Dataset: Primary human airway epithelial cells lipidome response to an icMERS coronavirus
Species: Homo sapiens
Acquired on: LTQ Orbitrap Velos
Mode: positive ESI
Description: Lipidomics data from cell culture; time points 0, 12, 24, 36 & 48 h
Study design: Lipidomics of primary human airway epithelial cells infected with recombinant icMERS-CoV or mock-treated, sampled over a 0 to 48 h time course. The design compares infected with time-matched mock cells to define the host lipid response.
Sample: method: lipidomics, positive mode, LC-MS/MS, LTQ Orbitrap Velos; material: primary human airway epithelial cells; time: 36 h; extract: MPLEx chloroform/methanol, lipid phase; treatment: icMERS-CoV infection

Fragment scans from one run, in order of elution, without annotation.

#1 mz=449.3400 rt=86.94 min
142.1830 (17) 290.0269 (53) 291.2428 (53) 307.3217 (12) 308.1939 (8) 309.3077 (14) 319.2381 (8) 331.6573 (7) 364.1503 (13) 389.3429 (16)
391.2247 (12) 405.2674 (10) 431.3670 (100) 432.2302 (15)

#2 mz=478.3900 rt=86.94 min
263.9011 (4) 304.9038 (11) 322.9151 (31) 360.8389 (28) 418.8563 (12) 419.8528 (100) 437.8667 (3)

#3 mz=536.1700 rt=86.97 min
149.0450 (37) 167.0556 (12) 221.0844 (10) 223.0639 (10) 281.0514 (54) 299.0620 (100) 320.9195 (10) 341.0181 (8) 344.9762 (11) 359.0287 (15)
415.0367 (59) 417.8576 (27) 476.8707 (67) 503.1073 (13)

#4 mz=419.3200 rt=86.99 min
117.0699 (16) 149.0233 (23) 359.8392 (5) 360.8390 (100) 378.8511 (4)

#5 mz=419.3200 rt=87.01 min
127.1569 (45) 149.0656 (23) 220.9121 (7) 261.1476 (9) 275.1818 (100) 289.1111 (7) 293.2510 (35) 297.2036 (26) 334.2181 (8) 359.1920 (22)
361.0589 (11) 401.4229 (39) 402.3716 (13) 411.0563 (8)

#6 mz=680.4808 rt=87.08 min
580.4317 (11) 593.4175 (11) 595.2822 (18) 619.7700 (14) 620.6093 (23) 621.5417 (12) 622.6630 (20) 624.6290 (13) 635.5864 (12) 636.7543 (15)
645.8446 (11) 651.1177 (13) 662.5542 (100) 663.5721 (89)

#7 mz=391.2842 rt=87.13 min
113.0528 (26) 148.9742 (75) 167.0520 (15) 260.9943 (21) 279.1323 (100) 373.2863 (4)

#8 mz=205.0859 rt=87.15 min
105.0030 (6) 109.1220 (5) 113.0616 (7) 117.1066 (6) 127.1600 (5) 142.8799 (4) 149.0751 (100) 159.1353 (7) 161.0192 (26) 163.1882 (50)
164.0288 (13) 177.1663 (18) 185.9836 (6) 187.2130 (47)

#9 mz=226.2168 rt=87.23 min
86.1110 (23) 141.0884 (12) 150.1479 (20) 155.0985 (3) 166.1183 (78) 167.1694 (100) 168.0471 (7) 169.2167 (4) 184.2318 (8) 198.2373 (3)
208.1540 (26) 209.2085 (24)

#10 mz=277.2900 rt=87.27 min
132.1012 (45) 132.9673 (3) 146.1108 (100) 147.0358 (4) 203.1956 (4) 217.2330 (4) 219.1835 (5) 221.2560 (3) 231.1873 (4) 235.2301 (4)
259.2386 (12)

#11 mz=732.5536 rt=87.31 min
184.0417 (100) 392.4109 (4) 547.5216 (9) 591.7479 (14) 647.4325 (14) 657.6626 (5) 672.1008 (10) 672.7921 (11) 673.7472 (6) 674.7428 (8)
696.2181 (4) 714.0504 (12) 714.7771 (30) 715.7157 (60)

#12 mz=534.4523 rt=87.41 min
415.8113 (36) 433.7926 (10) 447.3500 (9) 449.1743 (17) 450.2053 (15) 472.3433 (13) 474.1785 (62) 474.9709 (54) 476.1196 (40) 491.8164 (10)
498.5341 (9) 499.2976 (16) 516.4590 (100) 517.3939 (83)

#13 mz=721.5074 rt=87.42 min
132.9236 (3) 136.9091 (3) 146.9817 (5) 166.0239 (3) 184.0734 (100) 185.0771 (12) 194.9912 (3) 252.2346 (3) 410.4418 (4) 451.0989 (4)
569.0670 (3) 575.4772 (4) 590.3703 (4) 597.4746 (4)

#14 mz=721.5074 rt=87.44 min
184.1071 (53) 505.4086 (18) 580.7237 (17) 595.3812 (54) 597.5953 (24) 623.6122 (18) 647.6434 (18) 660.8357 (35) 661.6234 (44) 663.4019 (39)
702.5405 (20) 703.7338 (100) 704.6013 (53) 705.6731 (21)

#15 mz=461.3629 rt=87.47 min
85.0784 (32) 99.1339 (38) 141.0977 (64) 155.0546 (64) 255.1476 (11) 289.2299 (100) 303.2163 (96) 307.3055 (38) 321.1688 (46) 373.3136 (13)
401.1915 (27) 403.2415 (12) 443.2962 (55) 444.3437 (23)

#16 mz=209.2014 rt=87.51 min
149.0648 (62) 151.1209 (4) 153.1838 (3) 163.1623 (6) 167.1193 (33) 173.1777 (4) 182.2361 (8) 191.0439 (100)

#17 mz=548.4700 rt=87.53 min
305.1523 (17) 418.2921 (15) 419.2661 (11) 461.3337 (12) 463.3924 (21) 471.3506 (12) 475.4303 (67) 488.2908 (39) 489.1546 (17) 490.3826 (22)
512.4247 (19) 513.2581 (12) 530.4512 (79) 531.3596 (100)

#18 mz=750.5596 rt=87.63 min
361.3206 (6) 387.0808 (10) 390.3384 (18) 412.3374 (18) 626.5510 (24) 627.7798 (7) 652.7513 (17) 664.2369 (7) 690.4546 (8) 691.1001 (6)
706.7963 (7) 707.7510 (100) 732.7430 (40) 733.6887 (23)

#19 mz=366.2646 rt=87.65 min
264.1724 (11) 282.2979 (7) 305.1571 (13) 306.2101 (48) 307.0500 (13) 308.1485 (10) 322.1653 (10) 323.2853 (12) 324.1812 (11) 330.3722 (9)
331.2007 (10) 336.2429 (8) 348.2821 (100) 349.1968 (39)

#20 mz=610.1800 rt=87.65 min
149.0449 (11) 167.0555 (4) 221.0843 (21) 239.0950 (14) 281.0512 (9) 285.0097 (14) 299.0617 (16) 355.0700 (100) 400.9852 (7) 415.0365 (11)
418.9952 (6) 489.0562 (4) 591.6628 (3)

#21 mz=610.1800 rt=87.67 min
221.1371 (4) 281.0470 (4) 355.1020 (100) 371.1374 (5) 577.2253 (4) 591.7616 (9) 592.7087 (7) 593.4236 (4)

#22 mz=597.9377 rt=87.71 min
409.3152 (18) 439.4085 (13) 513.3246 (23) 537.9395 (98) 538.6496 (29) 539.5400 (26) 553.8213 (12) 555.4002 (12) 561.3850 (10) 575.8674 (16)
579.5346 (39) 580.4669 (68) 581.5954 (100) 589.5441 (12)

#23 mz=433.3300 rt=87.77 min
98.9844 (100) 149.0234 (6) 154.1210 (3) 208.9534 (24) 210.9505 (30) 212.9476 (3) 320.9184 (7) 322.9160 (3)

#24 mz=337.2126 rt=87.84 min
151.1014 (9) 182.1808 (11) 235.2352 (10) 237.3001 (9) 238.2616 (10) 253.0522 (17) 277.2162 (34) 279.1609 (11) 291.3078 (10) 293.2895 (17)
295.1829 (21) 301.2672 (12) 319.2191 (100) 320.2794 (21)

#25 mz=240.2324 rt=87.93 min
100.1135 (50) 141.1437 (5) 164.1889 (3) 180.1500 (8) 181.1791 (100) 182.0454 (6) 198.1247 (5) 222.2521 (10) 223.2482 (6)

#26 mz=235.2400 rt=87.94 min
105.0338 (3) 118.1228 (100) 179.1064 (3) 193.0205 (18) 207.0803 (4)

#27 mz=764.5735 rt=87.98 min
465.4371 (22) 579.7068 (33) 640.8228 (57) 662.5107 (21) 679.5571 (24) 702.3988 (20) 704.5306 (63) 705.4872 (80) 720.8646 (25) 721.7504 (72)
728.9453 (23) 729.8127 (21) 746.5212 (89) 747.5311 (100)

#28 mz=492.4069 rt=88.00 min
404.2593 (16) 407.1564 (12) 416.4025 (7) 431.4825 (12) 432.1575 (35) 433.2165 (14) 434.3773 (18) 446.2596 (10) 447.4413 (100) 448.3166 (8)
457.4909 (9) 462.0914 (7) 474.3770 (58) 475.4377 (40)

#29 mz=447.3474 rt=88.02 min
85.0994 (15) 99.0978 (15) 141.0534 (56) 149.0294 (5) 289.1163 (100) 307.2438 (28) 429.4976 (3) 431.1936 (5)

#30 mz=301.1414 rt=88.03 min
129.1610 (16) 181.1810 (17) 201.1440 (10) 227.1731 (20) 240.2960 (36) 241.2891 (62) 245.1144 (15) 255.2643 (18) 257.1693 (15) 259.2950 (17)
269.2426 (11) 282.3342 (22) 283.1785 (100) 284.1613 (16)

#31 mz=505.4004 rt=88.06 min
281.1218 (10) 283.1516 (20) 417.4126 (12) 420.2546 (16) 421.2428 (11) 444.5064 (11) 445.2368 (36) 446.1595 (14) 447.2619 (13) 459.2860 (8)
461.3680 (9) 469.3316 (12) 487.3505 (100) 488.3552 (25)

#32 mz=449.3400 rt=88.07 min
141.1883 (42) 142.1873 (39) 289.1220 (23) 290.1066 (79) 291.2328 (64) 308.3252 (28) 309.3269 (35) 349.2481 (31) 389.2871 (74) 391.4592 (23)
405.2633 (22) 413.2827 (28) 431.4017 (100) 432.8133 (55)

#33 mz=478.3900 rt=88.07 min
263.9002 (4) 304.9049 (13) 322.9149 (30) 360.8386 (29) 418.8568 (12) 419.8527 (100) 437.8644 (4)

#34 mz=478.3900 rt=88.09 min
360.8640 (11) 391.3663 (15) 393.2217 (20) 394.1342 (14) 417.9821 (48) 419.0281 (35) 419.8129 (16) 433.3392 (21) 434.4108 (11) 435.2604 (12)
443.3566 (11) 459.8112 (22) 460.5237 (100) 461.3000 (66)

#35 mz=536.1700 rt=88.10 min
149.0450 (37) 167.0556 (12) 221.0847 (7) 223.0637 (9) 281.0514 (52) 299.0620 (100) 320.9195 (10) 344.9769 (10) 359.0290 (14) 415.0368 (55)
417.8574 (26) 451.8628 (8) 476.8707 (66) 503.1078 (13)

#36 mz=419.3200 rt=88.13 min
117.0700 (16) 149.0233 (20) 359.8367 (4) 360.8390 (100) 378.8494 (4) 419.3226 (4)

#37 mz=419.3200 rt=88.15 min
85.0810 (15) 127.0262 (33) 148.9723 (22) 221.1187 (9) 275.0699 (100) 293.1726 (34) 297.2018 (20) 331.2363 (7) 345.0876 (5) 359.1543 (24)
361.0263 (14) 363.3399 (6) 401.3168 (39) 402.3723 (12)

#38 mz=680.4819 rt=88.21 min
435.2566 (11) 535.6547 (11) 561.9352 (12) 595.2288 (33) 596.4348 (13) 620.2672 (58) 621.3249 (25) 624.4671 (28) 636.5217 (14) 637.4834 (12)
645.4844 (15) 661.9866 (11) 662.7602 (100) 663.5381 (62)

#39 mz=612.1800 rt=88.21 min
149.0450 (16) 221.0846 (20) 223.0804 (9) 239.0952 (15) 241.0921 (8) 285.0100 (13) 287.0065 (11) 299.0621 (17) 301.0598 (9) 355.0704 (61)
356.0709 (37) 357.0678 (100) 402.9830 (9) 417.0359 (13)

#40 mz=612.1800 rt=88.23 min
221.1657 (3) 281.1366 (5) 283.0540 (5) 355.0987 (50) 356.0959 (35) 357.0945 (100) 373.1411 (5) 527.1636 (5) 552.3424 (4) 579.2499 (8)
593.5844 (5) 594.5980 (9) 595.3384 (15)

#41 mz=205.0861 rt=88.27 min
131.9721 (51) 172.1825 (71) 187.1109 (100)

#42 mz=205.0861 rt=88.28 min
121.0472 (9) 129.1426 (10) 144.1340 (3) 149.0667 (100) 159.1539 (5) 163.2074 (5) 164.0503 (10) 187.0967 (21) 188.2214 (7)

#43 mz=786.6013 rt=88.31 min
183.9961 (100) 768.0486 (4) 768.7546 (9) 769.6777 (4)

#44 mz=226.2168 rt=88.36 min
86.1080 (26) 100.1237 (23) 127.1354 (4) 141.0866 (11) 150.1904 (17) 166.1466 (59) 167.1618 (100) 167.8775 (4) 169.1943 (4) 184.1114 (9)
208.1779 (37) 209.1731 (18)

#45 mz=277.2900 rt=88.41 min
132.1596 (38) 146.1127 (100) 203.1017 (4) 217.1361 (5) 221.1896 (4) 235.2522 (5) 259.2285 (12)

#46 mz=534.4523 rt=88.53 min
385.3673 (12) 416.0047 (48) 417.0248 (16) 431.1434 (11) 433.9822 (33) 449.3569 (22) 474.1284 (81) 475.1000 (86) 476.1994 (32) 492.3051 (13)
498.4019 (17) 505.3005 (16) 516.4754 (100) 517.3821 (92)

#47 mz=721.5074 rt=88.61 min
183.9897 (27) 575.6348 (23) 595.3119 (57) 597.6052 (48) 606.8466 (33) 623.8470 (16) 661.3893 (60) 663.4005 (35) 675.7081 (17) 686.7336 (17)
702.8402 (31) 703.6968 (100) 704.6359 (78) 705.6025 (20)

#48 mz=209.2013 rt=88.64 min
135.1420 (3) 149.0240 (55) 149.8830 (3) 151.1648 (5) 153.2016 (7) 163.2111 (4) 166.9944 (36) 181.2210 (6) 182.2348 (9) 191.0396 (100)
192.0796 (13)

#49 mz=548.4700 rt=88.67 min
253.1172 (9) 306.2274 (10) 447.3030 (11) 461.1876 (9) 463.2301 (28) 475.4557 (41) 488.3536 (34) 489.1594 (23) 490.2451 (19) 504.1659 (13)
505.4271 (10) 513.4987 (12) 530.5366 (100) 531.5095 (86)

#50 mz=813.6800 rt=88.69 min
184.0398 (100) 184.9147 (6) 208.0655 (12) 606.7263 (9) 628.7350 (13) 725.9252 (8) 726.7596 (8) 728.7034 (19) 739.9413 (5) 753.7263 (9)
754.7418 (13) 755.6217 (9) 795.8849 (49) 796.8390 (13)

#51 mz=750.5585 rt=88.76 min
387.0229 (8) 390.3961 (14) 412.4085 (8) 626.6852 (32) 652.7362 (18) 665.3945 (11) 676.7456 (6) 687.4725 (7) 690.6589 (6) 707.6191 (100)
714.7124 (7) 715.9049 (7) 732.6791 (28) 733.6855 (20)

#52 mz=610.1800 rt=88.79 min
149.0450 (10) 167.0553 (4) 221.0843 (19) 239.0949 (13) 281.0513 (9) 285.0098 (14) 299.0619 (17) 355.0701 (100) 400.9852 (7) 415.0368 (10)
418.9952 (5) 489.0564 (4) 591.6618 (3)

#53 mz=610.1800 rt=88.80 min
221.0680 (5) 281.0670 (6) 355.0979 (100) 355.7221 (7) 371.1222 (8) 577.2679 (7) 591.7234 (14) 592.6887 (7) 593.3436 (5)

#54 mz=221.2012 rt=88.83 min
109.1499 (10) 112.1420 (8) 125.0739 (22) 151.1139 (10) 161.1139 (25) 163.1327 (33) 175.1703 (21) 177.0862 (22) 179.2219 (28) 180.0377 (22)
190.9867 (8) 193.1156 (25) 203.1222 (100) 204.0660 (12)

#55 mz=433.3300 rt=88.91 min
98.9844 (100) 149.0237 (5) 208.9532 (23) 210.9503 (32) 212.9468 (5) 320.9203 (7) 322.9167 (5)

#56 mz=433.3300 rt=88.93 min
127.0760 (32) 141.1412 (27) 209.0284 (13) 275.1415 (37) 289.1370 (58) 293.3177 (13) 307.3176 (13) 319.1363 (16) 321.0628 (100) 322.9840 (84)
345.3026 (16) 373.1368 (22) 415.4236 (54) 416.3327 (32)

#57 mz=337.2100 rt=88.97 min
207.2515 (8) 225.1918 (8) 238.2637 (14) 249.1270 (9) 251.1103 (8) 277.1628 (52) 278.2286 (14) 279.1750 (19) 291.2389 (18) 295.2530 (25)
301.1767 (23) 318.7464 (9) 319.3511 (100) 320.1418 (19)

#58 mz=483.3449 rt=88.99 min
363.3946 (12) 365.1530 (13) 381.2826 (15) 395.3129 (19) 398.2123 (18) 399.2177 (12) 423.3464 (39) 424.1655 (13) 425.3361 (37) 439.2599 (16)
441.0493 (13) 465.3388 (94) 466.3111 (100) 474.7692 (21)

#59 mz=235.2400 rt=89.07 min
105.0336 (4) 118.1228 (100) 193.0206 (17) 207.0808 (3) 217.1956 (3)

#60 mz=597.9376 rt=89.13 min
377.4075 (15) 453.2354 (13) 482.2652 (14) 513.3096 (48) 537.8679 (95) 538.5080 (31) 539.6414 (25) 540.5905 (19) 553.2428 (23) 554.4478 (22)
575.4709 (14) 579.6688 (92) 580.5934 (100) 581.5823 (83)

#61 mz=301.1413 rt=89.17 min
199.0588 (17) 229.1833 (11) 240.2142 (30) 241.1501 (61) 242.1405 (14) 243.1503 (13) 245.1609 (18) 255.2483 (25) 257.1697 (15) 257.9852 (11)
259.0451 (12) 273.1488 (18) 283.2195 (100) 284.1448 (58)

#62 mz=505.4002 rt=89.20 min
281.1913 (9) 283.2137 (8) 415.1943 (12) 417.1993 (9) 418.1768 (7) 420.6503 (23) 445.3801 (35) 447.3229 (18) 461.4561 (14) 463.3280 (13)
469.5699 (10) 487.4575 (100) 488.4426 (26) 497.1735 (25)

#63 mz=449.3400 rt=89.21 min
141.1114 (66) 142.1804 (35) 289.0045 (28) 290.1227 (100) 291.2176 (78) 308.2245 (18) 309.2924 (25) 364.1035 (17) 389.2100 (38) 390.1643 (26)
413.4158 (15) 431.4469 (93) 432.3893 (46) 433.1664 (24)

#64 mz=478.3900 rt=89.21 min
263.9019 (4) 304.9045 (14) 322.9150 (32) 359.8439 (3) 360.8389 (28) 418.8562 (12) 419.8529 (100) 437.8622 (5)

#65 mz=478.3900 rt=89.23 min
391.3338 (7) 393.2897 (11) 394.1413 (14) 418.1901 (36) 419.1688 (41) 420.1812 (33) 432.7173 (8) 433.3953 (19) 434.1481 (7) 436.3981 (11)
447.0467 (8) 460.3392 (100) 461.3247 (95) 462.1972 (12)

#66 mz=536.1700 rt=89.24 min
149.0449 (36) 167.0555 (12) 221.0842 (8) 223.0636 (8) 239.0952 (7) 281.0513 (50) 299.0620 (100) 320.9196 (9) 344.9766 (11) 359.0286 (16)
415.0367 (52) 417.8571 (24) 476.8705 (59) 503.1076 (12)

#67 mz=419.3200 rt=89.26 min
117.0700 (16) 123.0415 (3) 149.0233 (27) 359.8379 (4) 360.8390 (100) 378.8485 (4)

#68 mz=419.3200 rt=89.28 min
85.0898 (13) 127.1432 (57) 149.0222 (16) 221.1464 (9) 265.8114 (7) 275.1299 (100) 293.1814 (24) 297.2985 (20) 359.2176 (21) 361.0818 (10)
375.3208 (7) 377.1982 (9) 401.3673 (37) 402.2792 (14)

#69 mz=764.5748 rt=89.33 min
579.6624 (15) 607.4802 (18) 640.6451 (27) 663.5460 (17) 679.4181 (30) 704.1227 (20) 704.8127 (24) 705.6091 (19) 706.5201 (19) 721.6759 (51)
729.0775 (16) 746.7161 (100) 747.5809 (23) 748.6592 (17)

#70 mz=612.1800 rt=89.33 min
149.0450 (59) 221.0843 (58) 223.0810 (23) 239.0951 (40) 285.0097 (77) 286.0100 (29) 287.0066 (61) 299.0619 (40) 301.0598 (28) 355.0704 (57)
356.0705 (36) 357.0676 (100) 402.9825 (30) 420.9917 (25)

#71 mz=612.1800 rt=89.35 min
221.1240 (6) 281.1540 (4) 283.1333 (6) 355.1136 (59) 356.1344 (37) 357.1284 (100) 371.2062 (4) 373.2276 (6) 527.2971 (7) 552.4453 (12)
579.3677 (12) 593.8738 (7) 594.5843 (12) 595.4703 (17)

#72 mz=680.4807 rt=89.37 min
522.4292 (8) 546.4446 (8) 593.7716 (10) 595.4623 (34) 607.5365 (15) 620.5059 (36) 621.5103 (12) 622.2998 (10) 623.4686 (19) 624.5089 (31)
634.7714 (10) 650.4468 (9) 662.5233 (100) 663.6870 (78)

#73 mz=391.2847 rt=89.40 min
113.0484 (34) 148.9595 (93) 166.9839 (21) 260.9641 (22) 279.1099 (100) 331.2063 (5) 373.3903 (6)

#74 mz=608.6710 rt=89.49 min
549.3045 (5) 551.6355 (6) 552.5278 (34) 590.7800 (100) 591.7642 (69)

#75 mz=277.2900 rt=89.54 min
132.1191 (34) 146.1674 (100) 203.1447 (5) 235.2198 (4) 259.2251 (13) 260.2141 (4)

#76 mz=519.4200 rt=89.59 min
431.2855 (9) 434.2784 (11) 445.3589 (10) 459.2590 (33) 460.3581 (15) 461.3824 (15) 475.3977 (21) 476.0482 (11) 477.1543 (12) 483.6685 (8)
484.5137 (8) 501.4538 (100) 502.3662 (34) 503.2630 (14)

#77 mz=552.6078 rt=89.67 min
296.3465 (49) 313.0929 (11) 419.8849 (7) 492.3793 (6) 493.4049 (6) 495.4011 (7) 496.3508 (25) 534.6984 (100) 535.6954 (78)

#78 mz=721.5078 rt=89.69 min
184.0125 (47) 469.2620 (25) 595.4509 (78) 597.6193 (30) 620.5901 (17) 623.6848 (36) 636.4996 (22) 661.3939 (51) 662.4169 (18) 663.5443 (17)
685.7219 (19) 702.6641 (36) 703.7108 (100) 704.6895 (53)

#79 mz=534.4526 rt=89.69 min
288.9093 (20) 300.9107 (12) 306.9202 (13) 320.9199 (11) 322.9143 (12) 347.9231 (19) 356.8478 (9) 360.8395 (11) 415.8599 (42) 433.8691 (17)
474.8730 (100) 475.8731 (21) 492.8825 (44) 493.8839 (9)

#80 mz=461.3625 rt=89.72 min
114.8628 (4) 149.0233 (100) 195.0989 (6) 228.1813 (5) 231.9099 (5) 255.1198 (23) 261.8965 (5) 280.0509 (4) 286.3312 (5) 318.9219 (5)
329.1501 (5) 329.7970 (4) 334.8536 (4) 444.4024 (5)

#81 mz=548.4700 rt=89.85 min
429.3719 (9) 463.1403 (13) 474.7642 (17) 475.4820 (39) 488.2577 (37) 489.1479 (18) 490.3340 (17) 503.4906 (8) 505.5107 (9) 506.5353 (9)
513.4064 (10) 530.5832 (100) 531.4736 (54) 532.2323 (10)

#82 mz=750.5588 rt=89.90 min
390.4129 (13) 412.3829 (8) 609.6851 (9) 626.7188 (26) 652.8367 (19) 662.8398 (9) 663.8478 (8) 665.6078 (12) 676.7478 (7) 690.4431 (16)
691.3567 (9) 707.6302 (100) 732.5980 (21) 733.6432 (10)

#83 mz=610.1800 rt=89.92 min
149.0450 (16) 167.0555 (6) 221.0844 (26) 239.0949 (17) 281.0514 (12) 285.0098 (29) 296.3313 (5) 297.3345 (5) 299.0618 (23) 355.0702 (100)
400.9850 (11) 415.0370 (11) 418.9958 (9) 591.6633 (8)

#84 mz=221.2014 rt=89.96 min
118.1307 (9) 137.1671 (6) 143.0662 (5) 149.0007 (6) 159.1189 (10) 161.1409 (15) 164.1544 (6) 165.1588 (6) 175.2061 (13) 177.1560 (6)
179.1075 (28) 180.1466 (12) 203.2140 (100) 204.1996 (12)

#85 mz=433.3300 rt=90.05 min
98.9843 (100) 149.0228 (3) 208.9531 (27) 210.9502 (34) 320.9182 (4) 322.9153 (5)

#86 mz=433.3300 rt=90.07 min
85.0943 (15) 127.0434 (34) 141.1021 (34) 275.0634 (60) 289.1194 (54) 293.1205 (17) 307.2125 (16) 320.9231 (100) 322.9175 (65) 345.1131 (16)
373.1986 (32) 391.1665 (15) 415.3128 (57) 416.3046 (39)

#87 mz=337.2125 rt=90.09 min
155.1556 (9) 179.2116 (7) 245.2172 (12) 249.3071 (9) 253.1859 (7) 277.2521 (54) 279.2408 (13) 291.2437 (10) 293.2914 (15) 294.2868 (8)
295.2617 (26) 309.2596 (13) 319.2480 (100) 320.1773 (28)

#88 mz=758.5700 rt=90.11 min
184.0192 (100) 221.2509 (7) 281.0137 (63) 282.0040 (10) 341.1191 (10) 355.1875 (16) 429.1233 (42) 503.1428 (74) 504.2311 (13) 617.6958 (9)
698.5950 (17) 699.5614 (12) 740.5808 (35) 741.5780 (14)
